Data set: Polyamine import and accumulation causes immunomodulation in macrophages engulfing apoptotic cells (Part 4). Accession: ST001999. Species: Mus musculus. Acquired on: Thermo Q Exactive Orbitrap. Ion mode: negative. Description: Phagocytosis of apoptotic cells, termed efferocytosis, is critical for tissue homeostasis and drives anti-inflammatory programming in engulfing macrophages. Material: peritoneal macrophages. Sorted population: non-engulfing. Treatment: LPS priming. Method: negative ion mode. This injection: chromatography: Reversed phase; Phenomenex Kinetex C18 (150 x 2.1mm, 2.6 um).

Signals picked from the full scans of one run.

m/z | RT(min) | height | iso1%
175.951 | 3.85 | 2.1e4 | -
66.010 | 3.85 | 1.9e4 | -
105.018 | 3.86 | 4.9e4 | -
352.856 | 3.86 | 4.4e4 | -
192.077 | 3.86 | 4.3e4 | -
154.927 | 3.86 | 2.6e4 | -
117.986 | 3.86 | 2.4e4 | -
235.873 | 3.86 | 1.5e4 | -
292.876 | 3.86 | 1.4e4 | -
255.233 | 3.86 | 4.9e4 | -
178.972 | 3.86 | 4.4e4 | -
93.020 | 3.86 | 2.4e4 | -
204.088 | 3.86 | 2.2e4 | -
287.880 | 3.86 | 2.0e4 | -
100.984 | 3.87 | 1.0e5 | -
196.894 | 3.87 | 6.4e4 | -
98.965 | 3.87 | 4.7e4 | -
74.960 | 3.87 | 2.8e4 | -
174.933 | 3.87 | 2.4e4 | -
210.078 | 3.87 | 2.3e4 | -
151.069 | 3.87 | 2.1e4 | -
133.922 | 3.87 | 1.5e4 | -
119.060 | 3.88 | 9.9e4 | -
150.888 | 3.88 | 6.9e4 | -
118.898 | 3.88 | 4.0e4 | -
190.072 | 3.88 | 3.3e4 | -
152.885 | 3.88 | 2.7e4 | -
258.881 | 3.88 | 2.5e4 | -
178.914 | 3.88 | 2.2e4 | -
200.057 | 3.88 | 1.9e4 | -
212.093 | 3.88 | 1.9e4 | -
386.819 | 3.88 | 1.5e4 | -
274.879 | 3.88 | 6.5e4 | -
146.023 | 3.88 | 4.1e4 | -
158.924 | 3.88 | 3.7e4 | -
147.055 | 3.88 | 2.8e4 | -
336.868 | 3.88 | 2.5e4 | -
152.082 | 3.88 | 2.4e4 | -
143.914 | 3.88 | 2.2e4 | -
298.864 | 3.88 | 1.9e4 | -
